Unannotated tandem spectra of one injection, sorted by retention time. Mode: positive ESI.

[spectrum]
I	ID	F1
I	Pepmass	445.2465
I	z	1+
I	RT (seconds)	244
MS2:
{289.3029, 13}
{316.2566, 13}
{329.1100, 13}
{338.0591, 18}
{341.0582, 12}
{353.2381, 10}
{370.3510, 12}
{385.1111, 17}
{386.2127, 25}
{387.2606, 57}
{389.2255, 18}
{399.3708, 16}
{404.0127, 43}
{407.2437, 10}
{409.2845, 17}
{410.2111, 18}
{413.4208, 11}
{415.1425, 10}
{422.1420, 18}
{426.2252, 31}
{427.2529, 441}
{428.2822, 999}
{429.0947, 129}
{436.7541, 101}
{438.8986, 22}

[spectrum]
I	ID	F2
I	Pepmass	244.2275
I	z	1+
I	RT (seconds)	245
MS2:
{87.0967, 195}
{100.1101, 999}
{104.0763, 109}
{113.1267, 19}
{132.0909, 24}
{146.1791, 23}
{155.1254, 34}
{167.0810, 150}
{177.2309, 23}
{181.1328, 21}
{183.0184, 14}
{188.2159, 47}
{198.1229, 44}
{199.0889, 32}
{200.1157, 29}
{202.0038, 55}
{209.1830, 71}
{212.2605, 22}
{216.1981, 323}
{226.1970, 953}
{227.2237, 553}

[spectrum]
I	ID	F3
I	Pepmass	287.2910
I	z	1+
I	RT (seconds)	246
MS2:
{104.0315, 87}
{128.1464, 135}
{130.0934, 11}
{147.1009, 999}
{269.2101, 41}

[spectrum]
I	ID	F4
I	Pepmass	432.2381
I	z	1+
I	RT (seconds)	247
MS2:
{113.1020, 15}
{114.0843, 21}
{227.0317, 15}
{233.2275, 20}
{283.1004, 22}
{311.2847, 17}
{319.2044, 144}
{321.0720, 197}
{322.9230, 18}
{341.1023, 26}
{344.1606, 17}
{347.2095, 52}
{355.3192, 28}
{360.4446, 17}
{369.2299, 20}
{372.2293, 20}
{375.1970, 16}
{377.0305, 502}
{378.2710, 44}
{387.1411, 759}
{391.1822, 64}
{396.2598, 357}
{397.3025, 33}
{403.3118, 15}
{409.0969, 47}
{414.2853, 430}
{415.1824, 999}
{421.2365, 14}

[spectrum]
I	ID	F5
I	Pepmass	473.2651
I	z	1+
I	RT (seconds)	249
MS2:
{84.9694, 53}
{253.2805, 65}
{259.1088, 55}
{273.7395, 42}
{285.0977, 48}
{295.1065, 44}
{295.8378, 96}
{297.1925, 45}
{313.2159, 51}
{329.1175, 79}
{380.8690, 98}
{386.1750, 96}
{396.8713, 56}
{397.8170, 99}
{400.6511, 117}
{409.1922, 87}
{410.2364, 63}
{411.7347, 43}
{414.9562, 58}
{425.3866, 922}
{426.1801, 325}
{427.3154, 57}
{429.5079, 140}
{441.3486, 98}
{455.4102, 372}
{456.2520, 164}
{464.4932, 70}
{467.4598, 999}

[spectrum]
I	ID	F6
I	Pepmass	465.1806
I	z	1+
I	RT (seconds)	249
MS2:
{331.1396, 42}
{377.0655, 27}
{387.1537, 649}
{408.2774, 20}
{409.1042, 364}
{433.1184, 999}
{433.8627, 21}

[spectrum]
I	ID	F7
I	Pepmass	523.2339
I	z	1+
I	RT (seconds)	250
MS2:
{177.1387, 28}
{307.0696, 22}
{333.0039, 41}
{337.0946, 45}
{401.3475, 41}
{436.0117, 28}
{443.2968, 28}
{445.2508, 26}
{446.3965, 34}
{455.4604, 37}
{461.7151, 69}
{463.1131, 114}
{465.1504, 999}
{465.9034, 36}
{469.7074, 52}
{471.7155, 25}
{473.0128, 78}
{476.6798, 82}
{480.7263, 77}
{487.3626, 25}
{491.1325, 34}
{504.5523, 36}
{505.3771, 135}
{506.3764, 27}
{507.1581, 40}
{514.0905, 58}
{514.9057, 168}
{517.0032, 27}

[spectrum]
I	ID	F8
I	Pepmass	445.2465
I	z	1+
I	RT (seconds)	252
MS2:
{117.1057, 266}
{197.0403, 47}
{221.1191, 42}
{307.1773, 43}
{313.2619, 73}
{338.1573, 178}
{341.0803, 140}
{371.1751, 96}
{382.3153, 137}
{383.4596, 54}
{385.1122, 143}
{386.2112, 113}
{387.1834, 261}
{392.2287, 52}
{399.2232, 50}
{400.1146, 41}
{404.2088, 145}
{409.2532, 76}
{413.3199, 41}
{417.3956, 66}
{418.0585, 43}
{422.2171, 106}
{426.3413, 74}
{427.3464, 662}
{428.3151, 999}
{429.1163, 366}
{436.7849, 616}
{438.9816, 107}

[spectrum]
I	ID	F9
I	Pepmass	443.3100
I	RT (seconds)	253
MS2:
{117.0606, 999}
{197.0905, 11}
{211.1279, 15}
{221.2480, 15}
{239.2853, 11}
{251.2857, 13}
{255.1029, 22}
{295.2718, 12}
{307.2314, 20}
{313.1004, 16}
{323.0756, 56}
{325.1782, 11}
{351.2338, 21}
{353.1977, 50}
{355.2900, 15}
{356.7428, 13}
{369.2321, 228}
{383.1342, 89}
{384.6584, 195}
{385.3456, 730}
{397.2746, 99}
{399.4433, 25}
{402.1686, 18}
{407.4130, 43}
{415.2042, 182}
{425.2619, 116}
{426.1724, 41}
{434.3705, 16}

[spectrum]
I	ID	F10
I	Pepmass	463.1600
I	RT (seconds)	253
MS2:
{133.0863, 12}
{147.1172, 13}
{275.0087, 140}
{351.0399, 166}
{407.1028, 999}
{463.1657, 420}

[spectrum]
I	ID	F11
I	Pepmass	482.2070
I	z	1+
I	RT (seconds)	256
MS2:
{183.2214, 21}
{283.1501, 51}
{297.1481, 173}
{404.3840, 13}
{409.2233, 11}
{414.2863, 75}
{415.2356, 14}
{419.8193, 999}
{420.7883, 49}
{422.3234, 12}
{423.2610, 39}
{424.2723, 17}
{425.1636, 42}
{426.2117, 21}
{440.0529, 51}
{441.0277, 24}
{443.3725, 17}
{447.4461, 56}
{463.2046, 18}
{464.3634, 110}
{465.2251, 740}
{472.9229, 25}

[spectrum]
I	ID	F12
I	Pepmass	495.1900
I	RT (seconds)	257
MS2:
{195.0793, 14}
{313.1288, 17}
{329.0964, 16}
{369.1921, 145}
{385.1877, 28}
{428.2680, 11}
{433.9343, 127}
{439.1082, 999}
{439.8595, 25}
{463.0797, 27}
{477.3070, 13}

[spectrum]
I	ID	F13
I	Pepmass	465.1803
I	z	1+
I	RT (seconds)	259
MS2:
{331.1073, 41}
{377.0712, 23}
{387.1613, 635}
{387.7713, 23}
{408.2513, 20}
{409.1479, 465}
{433.1306, 999}
{433.8689, 27}

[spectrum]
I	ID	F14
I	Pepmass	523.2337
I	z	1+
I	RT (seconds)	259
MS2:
{180.2332, 24}
{186.1824, 14}
{249.2721, 14}
{278.1784, 17}
{281.0920, 47}
{353.3704, 15}
{364.2615, 16}
{365.3768, 14}
{369.2863, 23}
{373.0465, 15}
{392.4173, 16}
{430.1890, 42}
{439.2148, 31}
{440.2623, 14}
{441.7507, 39}
{443.1839, 33}
{452.3110, 30}
{463.3276, 59}
{465.2607, 999}
{466.5647, 22}
{469.7984, 55}
{470.9728, 22}
{476.6959, 114}
{479.3913, 25}
{482.2511, 33}
{488.2661, 22}
{505.5534, 77}
{514.7808, 94}

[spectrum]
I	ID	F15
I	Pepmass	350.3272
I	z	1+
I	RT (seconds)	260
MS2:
{91.1019, 98}
{108.0903, 258}
{171.1350, 19}
{215.2581, 15}
{218.2462, 18}
{243.3002, 999}
{318.3327, 215}
{333.2211, 10}

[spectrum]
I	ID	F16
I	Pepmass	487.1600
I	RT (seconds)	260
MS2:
{221.1472, 27}
{338.1306, 28}
{353.3021, 25}
{367.2515, 30}
{374.8258, 26}
{382.1596, 35}
{396.9548, 49}
{401.2813, 32}
{406.4766, 64}
{412.3113, 26}
{414.9634, 999}
{415.8870, 125}
{423.3154, 31}
{424.8666, 43}
{426.1132, 30}
{431.2415, 38}
{440.0749, 346}
{441.1814, 44}
{443.5154, 62}
{447.8451, 30}
{455.1603, 29}
{469.3646, 80}
{477.8005, 249}
{478.5520, 753}
{479.3508, 33}
{480.9496, 26}
{482.1181, 151}
{482.8656, 149}

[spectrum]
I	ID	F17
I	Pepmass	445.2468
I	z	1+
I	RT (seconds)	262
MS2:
{117.1326, 655}
{196.9987, 127}
{199.0735, 92}
{225.9961, 117}
{227.1926, 122}
{307.1690, 104}
{323.1424, 152}
{325.2618, 181}
{327.3206, 115}
{328.2202, 173}
{329.1813, 102}
{333.2026, 101}
{339.7314, 101}
{369.3098, 285}
{381.1035, 148}
{385.3192, 385}
{386.3772, 403}
{387.3635, 563}
{389.1922, 114}
{399.1619, 122}
{404.2558, 358}
{409.2975, 200}
{417.2746, 249}
{422.4966, 98}
{427.2759, 999}
{428.2184, 816}
{429.0428, 752}
{436.7431, 556}

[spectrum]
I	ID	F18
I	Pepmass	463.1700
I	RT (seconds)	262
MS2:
{147.1173, 12}
{177.0316, 11}
{275.0089, 114}
{351.0404, 209}
{407.1032, 999}
{463.1662, 252}

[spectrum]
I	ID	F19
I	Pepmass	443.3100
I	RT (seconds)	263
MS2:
{117.0826, 999}
{119.1440, 24}
{197.0031, 32}
{307.2537, 16}
{313.1394, 18}
{323.2060, 99}
{334.0349, 32}
{351.2450, 22}
{353.2792, 33}
{356.8356, 57}
{369.2380, 327}
{370.0736, 17}
{371.1360, 85}
{371.7912, 21}
{381.0597, 15}
{382.4577, 31}
{385.1132, 993}
{385.8856, 22}
{396.0364, 18}
{397.2309, 81}
{402.1607, 32}
{407.3875, 18}
{415.1704, 289}
{421.3883, 15}
{425.1609, 112}
{426.1360, 43}
{434.0656, 64}
{434.8451, 24}

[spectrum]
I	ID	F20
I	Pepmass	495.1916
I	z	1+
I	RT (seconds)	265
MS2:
{195.0232, 15}
{313.1776, 17}
{369.1886, 132}
{383.0774, 12}
{385.2362, 13}
{428.3394, 12}
{433.9375, 86}
{439.1497, 999}
{440.1199, 18}
{463.1909, 10}

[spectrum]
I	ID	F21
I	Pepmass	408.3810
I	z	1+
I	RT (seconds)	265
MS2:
{109.1372, 31}
{159.0771, 24}
{165.0315, 61}
{177.0317, 154}
{178.0352, 76}
{195.1229, 73}
{197.1884, 32}
{239.0482, 39}
{240.0507, 95}
{249.1666, 29}
{349.7766, 24}
{351.0399, 321}
{352.0435, 999}

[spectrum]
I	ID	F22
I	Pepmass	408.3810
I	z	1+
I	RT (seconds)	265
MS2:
{113.0003, 20}
{115.0410, 22}
{165.0643, 24}
{177.1575, 32}
{189.0438, 26}
{195.1506, 58}
{236.9961, 20}
{245.2511, 60}
{279.1674, 22}
{295.3375, 21}
{307.2317, 20}
{320.3429, 25}
{331.1613, 864}
{350.3198, 169}
{351.1120, 306}
{352.0833, 744}
{353.1396, 137}
{363.3599, 52}
{367.2312, 62}
{373.1818, 31}
{377.0815, 999}
{378.2437, 35}
{385.1647, 42}
{390.3830, 188}
{391.2795, 585}
{392.1190, 33}
{399.7332, 18}
{400.3878, 53}

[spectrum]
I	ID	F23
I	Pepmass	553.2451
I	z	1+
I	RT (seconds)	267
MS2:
{177.0867, 12}
{229.8113, 18}
{293.0291, 18}
{314.8552, 19}
{337.0960, 17}
{362.0159, 13}
{465.1262, 40}
{466.2755, 53}
{477.5308, 12}
{479.5195, 19}
{480.9219, 67}
{485.0328, 19}
{486.2944, 25}
{491.1927, 36}
{495.1559, 390}
{498.2181, 18}
{499.1075, 17}
{502.0632, 22}
{506.4098, 154}
{509.5728, 29}
{534.5649, 14}
{535.4740, 36}
{536.7422, 29}
{541.4997, 14}
{544.0743, 999}
{544.8754, 211}
{546.7538, 13}
{548.3026, 16}

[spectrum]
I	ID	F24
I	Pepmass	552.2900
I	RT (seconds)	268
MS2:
{177.1747, 16}
{236.8466, 15}
{251.8070, 25}
{386.1029, 15}
{393.6823, 16}
{437.5110, 43}
{458.8549, 19}
{465.1582, 153}
{465.9727, 117}
{466.8943, 39}
{468.0920, 13}
{480.7486, 70}
{481.3952, 18}
{484.7752, 35}
{485.4677, 15}
{490.5832, 18}
{492.4743, 16}
{498.2924, 13}
{499.4129, 14}
{502.1848, 37}
{506.3007, 134}
{534.6175, 56}
{535.5082, 23}
{541.0991, 16}
{542.7830, 31}
{543.9603, 999}
{545.7910, 34}
{546.6691, 15}

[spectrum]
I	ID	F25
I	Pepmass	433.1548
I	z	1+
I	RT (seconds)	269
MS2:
{117.0478, 12}
{146.9918, 31}
{241.0351, 11}
{320.9994, 250}
{340.6699, 21}
{347.0396, 65}
{377.0680, 999}
{387.1569, 35}
{388.1658, 66}
{396.2945, 74}
{397.2691, 45}
{403.1704, 15}
{414.3199, 89}
{415.2924, 50}
{416.2274, 13}

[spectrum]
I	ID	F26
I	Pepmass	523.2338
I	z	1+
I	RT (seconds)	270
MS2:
{109.0713, 39}
{221.0927, 34}
{252.1902, 41}
{273.2745, 30}
{362.6971, 25}
{385.2686, 43}
{385.9012, 38}
{386.9236, 37}
{405.7147, 21}
{433.4278, 32}
{435.3658, 25}
{443.2779, 55}
{455.6771, 50}
{456.9406, 41}
{461.2318, 118}
{465.1845, 999}
{467.4744, 43}
{473.3882, 162}
{476.7087, 230}
{488.3306, 35}
{492.2682, 20}
{494.2292, 23}
{495.1351, 33}
{506.3729, 42}
{511.6165, 46}
{514.3952, 52}
{515.1851, 38}
{517.3541, 84}

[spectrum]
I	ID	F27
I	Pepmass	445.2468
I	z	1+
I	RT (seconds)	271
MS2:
{117.1565, 519}
{117.9875, 300}
{121.0302, 147}
{171.2025, 250}
{177.0475, 296}
{195.0287, 154}
{203.1422, 303}
{237.0997, 119}
{283.9857, 97}
{293.2138, 259}
{325.1902, 294}
{331.3105, 155}
{333.3695, 215}
{357.2324, 94}
{358.2760, 248}
{365.2455, 177}
{385.0799, 158}
{386.4570, 537}
{387.3554, 673}
{391.2980, 107}
{395.4413, 106}
{401.8489, 211}
{410.2704, 188}
{417.5066, 116}
{426.0312, 87}
{427.2096, 940}
{429.2839, 999}
{436.8458, 747}

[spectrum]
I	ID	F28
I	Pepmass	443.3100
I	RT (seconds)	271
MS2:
{117.1136, 536}
{134.0674, 395}
{196.9578, 958}
{214.1178, 482}
{214.9694, 999}
{358.2719, 455}
{424.2888, 468}

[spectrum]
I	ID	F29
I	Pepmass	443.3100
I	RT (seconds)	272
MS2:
{117.0318, 934}
{311.0594, 17}
{325.2149, 12}
{371.0909, 95}
{371.7962, 32}
{381.7478, 12}
{383.0466, 43}
{385.0860, 999}
{397.1016, 31}
{402.2867, 38}
{407.2651, 14}
{415.3023, 12}
{424.5015, 13}
{425.2709, 82}
{426.2739, 32}
{434.1105, 201}
{434.7999, 60}

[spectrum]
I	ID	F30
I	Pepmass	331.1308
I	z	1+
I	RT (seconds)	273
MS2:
{83.0524, 112}
{101.0413, 43}
{175.0304, 772}
{181.0295, 63}
{227.0857, 118}
{231.0628, 466}
{243.1436, 11}
{271.2233, 15}
{275.0626, 999}
{283.2018, 20}
{285.1596, 17}
{301.1913, 18}
{303.3156, 25}
{313.0415, 68}
{314.0442, 13}

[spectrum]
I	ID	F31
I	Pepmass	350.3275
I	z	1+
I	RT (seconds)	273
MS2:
{91.0708, 115}
{108.0779, 256}
{143.0948, 14}
{144.1884, 13}
{171.1089, 184}
{215.2288, 22}
{218.1507, 175}
{243.2682, 999}
{315.2976, 22}
{318.3076, 222}
{332.2866, 48}
{333.2523, 58}

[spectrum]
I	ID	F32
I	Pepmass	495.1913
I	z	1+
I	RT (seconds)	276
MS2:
{195.0332, 18}
{313.1994, 17}
{369.1826, 133}
{383.1252, 13}
{428.2818, 17}
{433.9146, 190}
{439.1135, 999}
{440.0935, 38}
{495.1970, 169}

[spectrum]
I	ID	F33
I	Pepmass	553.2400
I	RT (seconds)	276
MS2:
{423.3527, 64}
{453.4758, 35}
{465.3247, 36}
{470.1013, 31}
{480.5855, 121}
{485.1832, 33}
{491.1157, 147}
{493.5513, 48}
{495.2079, 999}
{498.5580, 69}
{499.4194, 40}
{502.8587, 131}
{506.0927, 47}
{506.9158, 34}
{509.5531, 55}
{510.2697, 38}
{511.3904, 43}
{512.7972, 32}
{522.8746, 40}
{526.0726, 35}
{534.5436, 51}
{535.3857, 104}
{536.2996, 32}
{540.5638, 40}
{541.6030, 54}
{543.9771, 139}
{544.8544, 200}
{548.2750, 41}

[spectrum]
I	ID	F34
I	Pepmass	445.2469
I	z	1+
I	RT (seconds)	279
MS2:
{117.0771, 277}
{151.0760, 93}
{255.2829, 159}
{261.2401, 146}
{309.2195, 431}
{385.3539, 49}
{387.4010, 280}
{389.1543, 202}
{404.2489, 342}
{405.2047, 232}
{409.3473, 133}
{413.7728, 135}
{421.7246, 151}
{427.4556, 81}
{428.4521, 999}
{429.4426, 459}
{436.9100, 418}

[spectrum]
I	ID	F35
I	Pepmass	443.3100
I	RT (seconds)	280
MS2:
{90.8875, 452}
{117.1135, 999}
{133.0869, 556}
{194.8748, 481}
{196.9608, 733}
{213.7960, 635}
{232.9785, 705}
{263.9072, 458}
{300.9568, 666}
{356.0771, 546}
{394.4259, 566}
{420.1512, 648}
{431.9785, 550}

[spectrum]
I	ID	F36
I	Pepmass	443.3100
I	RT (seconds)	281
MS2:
{117.0167, 999}
{196.9750, 18}
{243.1834, 15}
{355.3695, 11}
{371.7205, 24}
{380.8399, 15}
{383.0780, 43}
{383.8635, 20}
{385.1135, 979}
{397.1808, 19}
{398.8365, 12}
{401.3615, 10}
{402.2044, 14}
{425.2540, 63}
{426.2569, 31}
{434.1421, 301}
{434.8563, 88}

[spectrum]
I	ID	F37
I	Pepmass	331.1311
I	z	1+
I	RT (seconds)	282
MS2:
{83.0954, 90}
{175.0267, 717}
{181.0305, 65}
{186.1395, 14}
{227.1664, 109}
{231.0946, 426}
{253.1913, 11}
{257.2105, 19}
{259.1835, 13}
{261.2771, 15}
{267.3174, 16}
{270.1700, 11}
{271.2181, 18}
{275.0607, 999}
{283.2270, 15}
{285.0947, 42}
{287.1076, 14}
{289.2488, 13}
{299.0122, 43}
{301.2158, 12}
{303.1550, 28}
{313.0909, 119}
{314.0241, 13}

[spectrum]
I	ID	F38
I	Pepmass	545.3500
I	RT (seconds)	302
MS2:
{236.8081, 12}
{445.3465, 20}
{463.0012, 29}
{472.7443, 75}
{478.3258, 999}
{479.3766, 11}
{482.4272, 56}
{488.0865, 507}
{489.0557, 13}
{490.7996, 18}
{495.1867, 149}
{498.4449, 29}
{499.1414, 13}
{529.3882, 13}
{536.8134, 12}

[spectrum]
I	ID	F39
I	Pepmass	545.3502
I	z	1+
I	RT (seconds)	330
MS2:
{237.2505, 15}
{243.0928, 16}
{371.6991, 23}
{392.8005, 21}
{440.3717, 17}
{444.2403, 227}
{445.0531, 999}
{446.0380, 144}
{450.7365, 56}
{454.3397, 18}
{459.1050, 821}
{459.8761, 172}
{472.5164, 23}
{473.6919, 62}
{477.3862, 33}
{478.3254, 184}
{479.1603, 55}
{483.1667, 108}
{485.0558, 19}
{487.5000, 18}
{489.0502, 26}
{502.3642, 23}
{523.6577, 19}
{533.4335, 21}
{536.2690, 100}
{537.1996, 18}
{539.1368, 60}
{545.3522, 168}

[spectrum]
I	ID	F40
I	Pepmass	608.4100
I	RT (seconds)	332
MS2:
{536.9796, 24}
{541.1252, 101}
{546.7840, 999}
{547.5129, 14}
{553.6671, 28}
{558.0847, 105}

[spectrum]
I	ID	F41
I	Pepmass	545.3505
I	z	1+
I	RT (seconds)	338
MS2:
{195.1708, 18}
{324.9387, 20}
{340.4182, 22}
{421.7115, 15}
{435.9871, 21}
{437.4119, 33}
{445.3500, 999}
{446.2329, 145}
{447.0674, 14}
{450.1206, 22}
{450.8250, 16}
{451.4555, 14}
{454.1260, 34}
{459.2891, 99}
{478.2917, 121}
{479.0020, 33}
{483.0538, 34}
{485.1496, 25}
{487.5576, 25}
{488.3284, 29}
{489.0961, 25}
{491.1459, 119}
{495.3681, 103}
{519.1238, 50}
{527.2833, 36}
{529.2924, 16}
{536.4602, 145}
{537.5356, 22}

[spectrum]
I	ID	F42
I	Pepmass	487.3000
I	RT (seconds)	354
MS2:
{352.1877, 17}
{366.8921, 13}
{375.1736, 128}
{381.3903, 13}
{410.9239, 13}
{431.2457, 999}
{436.8789, 245}
{478.2254, 129}
{481.7931, 11}
{482.3992, 139}

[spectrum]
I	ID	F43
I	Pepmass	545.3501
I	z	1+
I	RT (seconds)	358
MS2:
{255.0837, 27}
{273.8110, 100}
{327.1446, 31}
{341.2645, 74}
{349.9009, 154}
{385.9744, 28}
{393.4140, 60}
{404.1326, 115}
{415.1613, 355}
{443.3761, 35}
{445.2709, 143}
{452.2926, 91}
{472.7104, 176}
{478.3621, 262}
{479.1715, 70}
{481.2643, 55}
{482.0570, 187}
{483.0763, 101}
{489.0010, 72}
{494.5203, 98}
{499.4658, 324}
{502.6640, 350}
{509.6601, 33}
{523.3833, 63}
{527.4103, 112}
{529.8712, 133}
{538.0266, 195}
{545.3450, 999}

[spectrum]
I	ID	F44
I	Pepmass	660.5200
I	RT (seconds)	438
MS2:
{90.0630, 82}
{91.0638, 26}
{107.9096, 18}
{109.0793, 17}
{131.0701, 38}
{133.0863, 999}
{134.0896, 322}
{135.0904, 80}
{177.1125, 290}
{178.1160, 115}
{179.1178, 45}
{213.8399, 18}
{221.1386, 61}
{255.7290, 20}
{272.3063, 17}
{297.8898, 17}
{370.0314, 17}
{393.2588, 19}
{419.4973, 16}
{454.7744, 17}
{457.8653, 18}
{460.2842, 69}
{461.2861, 124}
{621.4305, 18}

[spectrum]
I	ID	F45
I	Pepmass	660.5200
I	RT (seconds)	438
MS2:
{177.0969, 30}
{178.1887, 15}
{221.1258, 15}
{222.1497, 11}
{265.1931, 17}
{266.1617, 13}
{309.1605, 11}
{310.1734, 15}
{353.2401, 11}
{354.2781, 13}
{371.2117, 12}
{372.2177, 15}
{373.2119, 12}
{415.2393, 10}
{416.2873, 18}
{417.3191, 12}
{442.3102, 12}
{459.3109, 437}
{460.3037, 999}
{461.2401, 893}
{642.4253, 215}
{643.4958, 341}

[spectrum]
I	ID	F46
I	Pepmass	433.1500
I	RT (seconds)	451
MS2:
{159.0665, 17}
{215.1315, 60}
{223.0998, 51}
{244.9723, 51}
{271.1485, 38}
{279.0917, 159}
{318.1356, 113}
{321.0058, 165}
{326.6663, 999}
{335.1623, 246}
{377.0415, 510}
{424.1620, 32}
{424.7830, 157}

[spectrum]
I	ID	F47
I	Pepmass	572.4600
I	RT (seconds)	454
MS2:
{90.0625, 53}
{91.0830, 33}
{133.0860, 716}
{134.0894, 236}
{135.0911, 90}
{146.9821, 999}
{157.8138, 41}
{177.1126, 214}
{178.1154, 105}
{179.1185, 53}
{233.7360, 39}
{259.1124, 35}
{350.7828, 39}
{359.1130, 36}
{367.2847, 231}
{371.9990, 36}
{372.2304, 195}
{373.2326, 218}
{378.2610, 36}
{389.2665, 124}
{409.1170, 37}
{452.9762, 39}
{467.2544, 132}
{469.7774, 40}
{498.0310, 38}
{513.2597, 548}
{526.3257, 54}
{534.7902, 46}

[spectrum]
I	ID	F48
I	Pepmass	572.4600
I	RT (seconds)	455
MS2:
{133.1006, 25}
{177.0943, 28}
{178.1414, 12}
{265.1393, 11}
{283.2161, 12}
{328.2412, 11}
{371.2610, 640}
{372.2291, 999}
{373.1921, 495}
{458.7661, 16}
{513.2419, 104}
{553.5193, 56}
{554.4360, 640}
{555.4075, 427}

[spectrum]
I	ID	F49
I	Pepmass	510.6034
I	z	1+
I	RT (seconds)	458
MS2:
{133.0845, 57}
{134.0907, 43}
{136.1062, 17}
{149.0793, 12}
{150.0855, 30}
{162.1110, 94}
{163.1172, 498}
{164.1234, 330}
{173.0793, 11}
{190.0836, 19}
{191.0901, 403}
{191.1120, 19}
{192.0962, 999}
{192.1179, 19}
{193.1022, 359}
{209.1228, 32}
{210.1292, 753}
{211.1333, 31}
{255.2324, 24}
{510.6052, 15}

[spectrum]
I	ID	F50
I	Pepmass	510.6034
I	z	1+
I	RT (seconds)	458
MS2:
{133.1328, 24}
{134.1628, 14}
{149.0667, 15}
{150.0782, 20}
{162.1263, 33}
{163.1524, 134}
{164.1126, 33}
{190.1339, 12}
{191.1255, 175}
{192.1041, 345}
{193.0706, 124}
{209.1736, 62}
{210.1071, 999}
{211.1057, 75}
{255.2971, 13}
{283.1577, 18}
{327.1958, 56}
{328.2130, 51}
{444.1199, 25}
{454.2584, 10}
{490.7001, 40}
{493.4920, 91}

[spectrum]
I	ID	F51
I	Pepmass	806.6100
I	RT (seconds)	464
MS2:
{177.1273, 15}
{221.0562, 18}
{265.1920, 19}
{309.1908, 13}
{310.1541, 12}
{353.2667, 12}
{354.2651, 11}
{397.2335, 10}
{398.3394, 15}
{442.3460, 10}
{487.2925, 11}
{504.4290, 22}
{505.3607, 13}
{548.3691, 19}
{549.3649, 22}
{575.4868, 10}
{591.3970, 198}
{592.3804, 719}
{593.3209, 999}
{679.1216, 10}
{788.3867, 24}
{789.5376, 263}

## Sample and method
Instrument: LTQ Velos ETD
Run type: pooled QC
Method: lipidomics LC-MS/MS positive mode
Project: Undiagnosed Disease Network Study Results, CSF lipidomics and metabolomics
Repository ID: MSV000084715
